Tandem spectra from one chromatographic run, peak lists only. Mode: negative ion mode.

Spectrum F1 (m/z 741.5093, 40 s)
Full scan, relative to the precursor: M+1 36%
LARGE (>50%) | 255.235, 721.501

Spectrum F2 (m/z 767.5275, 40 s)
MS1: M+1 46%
LARGE (>50%) | 255.233
MEDIUM (10-50%) | 301.219
SMALL (<10%) | 152.996, 437.209, 511.251, 741.462

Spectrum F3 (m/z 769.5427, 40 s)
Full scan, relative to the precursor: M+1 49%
LARGE (>50%) | 255.231, 767.486
MEDIUM (10-50%) | 152.996, 303.227, 439.218
SMALL (<10%) | 256.235, 301.212, 513.252

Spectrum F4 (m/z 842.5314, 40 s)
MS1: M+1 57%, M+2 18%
LARGE (>50%) | 119.977
MEDIUM (10-50%) | 79.958, 769.504
SMALL (<10%) | 255.231

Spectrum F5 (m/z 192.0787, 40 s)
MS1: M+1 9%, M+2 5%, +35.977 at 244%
LARGE (>50%) | 79.958, 80.969
SMALL (<10%) | 41.999, 45.995, 59.015, 61.991, 66.971, 78.919, 93.041, 93.973, 95.960, 106.979, 120.993, 163.003

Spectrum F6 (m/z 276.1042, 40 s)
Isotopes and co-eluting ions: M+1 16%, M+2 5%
LARGE (>50%) | 79.958, 80.965, 232.101
MEDIUM (10-50%) | 124.008
SMALL (<10%) | 106.980

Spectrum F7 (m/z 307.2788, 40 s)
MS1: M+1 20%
LARGE (>50%) | 59.014, 79.956
MEDIUM (10-50%) | 80.965, 124.004, 232.103, 289.246

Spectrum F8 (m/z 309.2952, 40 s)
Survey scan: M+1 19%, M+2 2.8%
LARGE (>50%) | 307.264

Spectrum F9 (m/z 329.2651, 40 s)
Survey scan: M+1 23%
LARGE (>50%) | 309.277
MEDIUM (10-50%) | 59.015
SMALL (<10%) | 71.014, 83.049, 121.103, 135.116, 181.123, 195.142, 251.203, 257.226, 285.254, 311.237

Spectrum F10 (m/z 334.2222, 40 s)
LARGE (>50%) | 329.252
MEDIUM (10-50%) | 285.261
SMALL (<10%) | 59.014, 59.984, 79.959, 80.966, 106.982, 163.149, 181.121, 195.134, 221.153, 251.199, 257.226, 311.237

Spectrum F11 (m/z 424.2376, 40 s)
LARGE (>50%) | 79.956
MEDIUM (10-50%) | 96.963, 124.009, 150.992, 178.018, 192.035, 220.058, 232.058, 233.072, 272.094, 316.123, 334.205
SMALL (<10%) | 80.966, 114.936

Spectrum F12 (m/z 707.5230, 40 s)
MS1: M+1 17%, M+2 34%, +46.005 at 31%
LARGE (>50%) | 606.301
MEDIUM (10-50%) | 241.215, 255.235, 329.252, 606.436
SMALL (<10%) | 59.016, 152.993, 240.212, 258.085, 303.242, 391.213, 417.148, 465.196, 539.282

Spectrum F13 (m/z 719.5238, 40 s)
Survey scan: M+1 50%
LARGE (>50%) | 253.216, 255.233
SMALL (<10%) | 707.483

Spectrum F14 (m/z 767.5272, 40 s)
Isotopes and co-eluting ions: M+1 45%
LARGE (>50%) | 719.479
MEDIUM (10-50%) | 255.228, 301.214
SMALL (<10%) | 152.994, 253.214

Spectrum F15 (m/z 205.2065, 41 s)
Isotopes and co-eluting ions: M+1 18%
LARGE (>50%) | 79.958, 80.967, 178.055
SMALL (<10%) | 82.961, 96.049, 106.982

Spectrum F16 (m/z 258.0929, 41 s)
LARGE (>50%) | 150.055
MEDIUM (10-50%) | 79.957, 80.966, 82.961, 108.046
SMALL (<10%) | 41.999, 81.953, 106.980, 189.015, 256.028, 256.233

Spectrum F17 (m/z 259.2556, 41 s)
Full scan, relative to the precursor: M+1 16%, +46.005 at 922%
LARGE (>50%) | 80.965, 150.057, 151.057
MEDIUM (10-50%) | 59.013, 79.955, 82.961, 96.012, 106.980, 108.047, 123.027, 174.021, 232.062
SMALL (<10%) | 41.999, 44.998

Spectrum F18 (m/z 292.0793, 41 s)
LARGE (>50%) | 79.959, 80.962, 184.080
MEDIUM (10-50%) | 63.962, 81.953, 82.961, 90.986, 96.961, 106.980, 149.980, 172.072, 173.063, 200.074, 232.030

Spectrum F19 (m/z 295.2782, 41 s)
LARGE (>50%) | 79.960, 104.050, 119.974, 187.055, 277.243
MEDIUM (10-50%) | 59.015, 80.967, 98.956, 124.008, 149.060, 184.082, 185.073, 292.150

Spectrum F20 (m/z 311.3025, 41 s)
LARGE (>50%) | 303.232
MEDIUM (10-50%) | 59.015, 183.010, 259.243
SMALL (<10%) | 231.211, 285.223

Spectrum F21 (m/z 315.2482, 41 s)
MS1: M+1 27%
LARGE (>50%) | 255.235
MEDIUM (10-50%) | 59.014
SMALL (<10%) | 106.979, 124.009, 271.244, 282.252, 288.092, 311.168, 311.285

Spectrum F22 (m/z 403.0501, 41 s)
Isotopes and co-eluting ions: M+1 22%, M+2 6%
LARGE (>50%) | 229.013, 257.007, 269.008
MEDIUM (10-50%) | 161.009, 230.027, 242.021, 243.030, 255.997, 258.013, 271.019, 299.013, 307.261, 331.047, 359.038

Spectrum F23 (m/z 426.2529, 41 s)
LARGE (>50%) | 124.006
MEDIUM (10-50%) | 79.957, 80.962, 178.018, 233.067, 257.003, 269.010, 282.245
SMALL (<10%) | 106.979, 150.997, 179.022, 229.015, 230.048, 271.026

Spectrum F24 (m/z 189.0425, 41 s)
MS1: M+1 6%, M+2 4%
LARGE (>50%) | 79.959, 80.965
MEDIUM (10-50%) | 106.980, 124.008
SMALL (<10%) | 94.980

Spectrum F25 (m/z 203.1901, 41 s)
LARGE (>50%) | 96.047
MEDIUM (10-50%) | 68.014, 69.035, 79.957, 80.965, 176.002
SMALL (<10%) | 96.961

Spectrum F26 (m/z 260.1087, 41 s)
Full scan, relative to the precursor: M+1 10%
LARGE (>50%) | 79.957, 217.043
MEDIUM (10-50%) | 80.965, 106.979, 124.006, 152.107, 189.011
SMALL (<10%) | 109.053, 134.059, 137.047, 150.023, 206.030, 216.034, 245.034

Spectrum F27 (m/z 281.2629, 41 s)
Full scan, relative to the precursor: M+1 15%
LARGE (>50%) | 281.247

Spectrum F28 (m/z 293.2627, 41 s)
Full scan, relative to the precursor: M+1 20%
LARGE (>50%) | 281.247

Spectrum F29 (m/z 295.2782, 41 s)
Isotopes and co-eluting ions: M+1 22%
LARGE (>50%) | 80.965
MEDIUM (10-50%) | 41.999, 59.014, 79.959, 96.962, 121.991, 124.014, 144.050, 151.981, 159.075, 248.974, 251.239, 277.253, 293.239

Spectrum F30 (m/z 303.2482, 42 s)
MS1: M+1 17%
LARGE (>50%) | 59.014
MEDIUM (10-50%) | 71.012, 83.051, 231.211, 259.243, 285.223
SMALL (<10%) | 41.003, 113.062, 127.073, 163.149, 177.164, 195.138, 205.197, 301.217

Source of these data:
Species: Haliotis discus hannai
MS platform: ABI Sciex 5600 TripleTOF
Preparation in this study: Hepatopancreas of three pooled abalones ground in liquid nitrogen, extracted with methanol:acetonitrile:water 2:2:1, dried and reconstituted; HILIC UHPLC (BEH Amide) on TripleTOF 6600, positive and negative mode.
Sample: treatment: 31 °C acute heat for 3 hours; material: hepatopancreas; method: negative ion mode, HILIC; acclimation: 30 °C for 62 days; chromatography: HILIC; Acquity UPLC BEH Amide (100 x 2.1mm, 1.7µm)
Title: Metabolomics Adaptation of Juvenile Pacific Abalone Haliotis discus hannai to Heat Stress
